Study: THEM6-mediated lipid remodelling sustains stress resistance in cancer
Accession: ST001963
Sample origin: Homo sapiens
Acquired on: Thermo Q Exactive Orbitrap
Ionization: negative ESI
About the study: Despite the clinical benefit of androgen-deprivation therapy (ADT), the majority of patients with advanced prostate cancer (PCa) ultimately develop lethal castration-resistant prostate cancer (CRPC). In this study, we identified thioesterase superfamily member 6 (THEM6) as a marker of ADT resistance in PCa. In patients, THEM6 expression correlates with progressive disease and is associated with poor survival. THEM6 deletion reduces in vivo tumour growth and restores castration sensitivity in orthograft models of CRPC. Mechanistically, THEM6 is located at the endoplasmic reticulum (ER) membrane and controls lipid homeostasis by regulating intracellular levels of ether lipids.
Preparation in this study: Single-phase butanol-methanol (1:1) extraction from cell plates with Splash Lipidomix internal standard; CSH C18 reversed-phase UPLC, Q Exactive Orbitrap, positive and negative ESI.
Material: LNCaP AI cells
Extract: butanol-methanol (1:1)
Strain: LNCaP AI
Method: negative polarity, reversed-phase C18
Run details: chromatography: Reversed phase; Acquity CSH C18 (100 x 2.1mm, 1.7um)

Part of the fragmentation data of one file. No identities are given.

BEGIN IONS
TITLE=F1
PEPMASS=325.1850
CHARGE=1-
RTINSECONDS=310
57.9235 1
104.8722 1
109.0806 1
138.0785 1
139.9821 1
183.0124 1
258.1135 1
325.1845 100
END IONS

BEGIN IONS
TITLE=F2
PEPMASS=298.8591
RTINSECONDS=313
178.9394 98
272.7548 100
END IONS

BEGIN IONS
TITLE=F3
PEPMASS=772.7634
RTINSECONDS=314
96.9696 25
176.9358 20
202.9505 19
235.1054 19
305.9858 22
424.3566 20
424.7975 43
442.8054 100
460.8192 35
478.8317 28
576.8080 20
END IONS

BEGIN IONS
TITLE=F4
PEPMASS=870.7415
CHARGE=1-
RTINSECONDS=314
442.8053 30
460.8183 100
494.2268 28
522.9706 32
756.4260 28
END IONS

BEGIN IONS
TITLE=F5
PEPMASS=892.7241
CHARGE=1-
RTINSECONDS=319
175.1910 73
469.9064 90
533.8467 90
800.6698 100
890.3748 95
END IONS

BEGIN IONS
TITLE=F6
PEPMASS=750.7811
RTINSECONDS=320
96.9694 41
101.1146 10
152.9314 11
192.1582 10
194.9462 18
216.9285 12
402.8127 18
420.8263 46
438.8337 39
456.8453 100
467.5620 14
468.9835 12
508.6899 10
616.2256 12
748.6382 11
END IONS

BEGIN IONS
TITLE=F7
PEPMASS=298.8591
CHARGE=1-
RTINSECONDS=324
138.0823 83
244.0929 100
271.1166 96
END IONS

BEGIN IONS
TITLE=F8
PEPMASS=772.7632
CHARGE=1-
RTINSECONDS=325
78.8839 17
90.8848 22
96.9695 34
424.7966 19
425.3069 23
428.3527 22
442.8056 100
460.8183 38
478.8270 30
501.9027 21
597.3167 22
END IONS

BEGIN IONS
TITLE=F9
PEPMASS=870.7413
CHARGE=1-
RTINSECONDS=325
96.9700 73
134.0535 63
264.0420 63
419.7585 58
460.8144 97
559.4751 69
576.8079 100
END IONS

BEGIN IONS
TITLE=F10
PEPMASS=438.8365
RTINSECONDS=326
53.8051 22
63.0812 23
78.9590 48
80.2073 23
96.9696 100
117.5383 28
138.2025 22
176.7075 24
346.4883 30
END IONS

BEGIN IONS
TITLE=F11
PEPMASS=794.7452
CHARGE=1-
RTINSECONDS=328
96.9699 81
241.8937 67
242.9584 59
417.7051 67
522.9614 68
526.4008 64
544.7578 100
759.3332 64
END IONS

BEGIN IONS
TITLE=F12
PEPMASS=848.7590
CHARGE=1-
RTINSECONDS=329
73.0129 39
194.9458 95
216.8393 54
262.9420 48
349.2097 52
368.7138 54
438.8362 57
456.8463 100
495.7507 52
695.6046 57
752.3088 56
END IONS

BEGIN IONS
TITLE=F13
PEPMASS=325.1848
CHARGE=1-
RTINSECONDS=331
71.0051 1
183.0117 2
325.1846 100
END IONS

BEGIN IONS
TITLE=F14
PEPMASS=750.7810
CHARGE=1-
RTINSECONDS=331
60.9668 10
80.0374 10
96.9699 23
111.1008 10
146.0170 10
146.1578 12
176.9358 12
194.9464 11
216.9279 19
302.8393 11
402.8159 13
420.8249 50
438.8332 16
456.8472 100
461.0579 10
583.6395 14
END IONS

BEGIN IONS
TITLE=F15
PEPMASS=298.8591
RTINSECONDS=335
177.0353 100
208.8461 99
END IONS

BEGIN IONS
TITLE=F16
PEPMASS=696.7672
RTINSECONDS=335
79.0929 46
299.0505 49
526.7495 100
683.7855 62
END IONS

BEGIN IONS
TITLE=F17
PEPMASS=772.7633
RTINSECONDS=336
67.0450 20
67.9682 20
69.9424 25
96.9691 37
153.8845 25
164.8123 23
316.2043 22
328.1899 24
349.6699 28
442.8075 100
460.8189 36
478.8311 48
558.7990 32
END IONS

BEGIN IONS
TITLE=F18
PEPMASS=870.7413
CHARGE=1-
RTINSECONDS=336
65.2847 64
68.8754 69
84.3752 67
96.9693 98
146.7618 94
222.6512 97
247.3640 93
333.9240 100
397.8893 83
END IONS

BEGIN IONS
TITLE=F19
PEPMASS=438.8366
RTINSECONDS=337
78.9586 29
93.9740 21
96.9697 100
300.8646 27
END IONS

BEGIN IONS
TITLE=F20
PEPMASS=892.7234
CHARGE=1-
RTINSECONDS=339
78.0928 70
242.2208 89
246.1616 77
287.7319 95
293.7890 78
333.9705 90
552.4445 95
695.6967 100
END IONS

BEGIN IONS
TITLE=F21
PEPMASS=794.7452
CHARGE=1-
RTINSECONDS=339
56.0820 49
96.9697 100
526.7426 94
528.5818 70
609.2032 64
END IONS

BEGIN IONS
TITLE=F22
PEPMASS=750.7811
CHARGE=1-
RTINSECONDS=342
96.9698 31
176.9355 19
194.9463 34
198.9192 9
216.9282 16
420.8244 41
438.8330 39
456.8459 100
END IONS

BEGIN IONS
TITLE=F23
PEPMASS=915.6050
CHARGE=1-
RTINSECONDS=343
90.0731 12
132.9710 12
277.1808 100
291.1944 13
389.2330 61
607.4014 46
626.6994 16
697.4340 17
915.6131 23
END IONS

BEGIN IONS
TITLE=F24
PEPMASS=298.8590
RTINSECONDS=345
55.1598 98
68.4657 93
87.2858 87
102.6584 100
123.2610 95
136.5573 100
247.3015 98
254.2776 91
END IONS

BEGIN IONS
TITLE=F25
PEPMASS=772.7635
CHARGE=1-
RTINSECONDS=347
96.9697 34
194.9478 20
424.7970 19
428.3073 20
442.8065 100
460.8162 32
478.8294 65
END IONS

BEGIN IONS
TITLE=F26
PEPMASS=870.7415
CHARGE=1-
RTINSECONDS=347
72.0299 40
96.9699 80
194.9478 60
290.0250 51
297.9312 58
442.8056 78
460.8185 100
544.9763 62
END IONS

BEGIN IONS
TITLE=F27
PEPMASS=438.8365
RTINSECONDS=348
78.1058 24
78.9585 26
96.9696 100
114.9785 25
165.1279 25
270.7542 24
300.8665 41
END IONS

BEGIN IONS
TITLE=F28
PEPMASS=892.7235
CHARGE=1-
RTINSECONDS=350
104.9837 74
225.8647 98
248.2252 91
505.8625 97
591.3228 97
809.0695 100
END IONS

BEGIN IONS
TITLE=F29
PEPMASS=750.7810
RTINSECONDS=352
96.9697 24
137.1267 10
176.9361 22
194.9474 23
208.0750 13
259.8318 10
318.8782 22
336.8845 14
402.8126 19
417.6747 14
420.8255 62
438.8354 24
456.8474 100
468.9702 12
483.2685 13
END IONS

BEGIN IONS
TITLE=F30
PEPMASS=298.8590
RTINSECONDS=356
65.9570 100
70.0863 86
98.0565 93
283.9541 95
END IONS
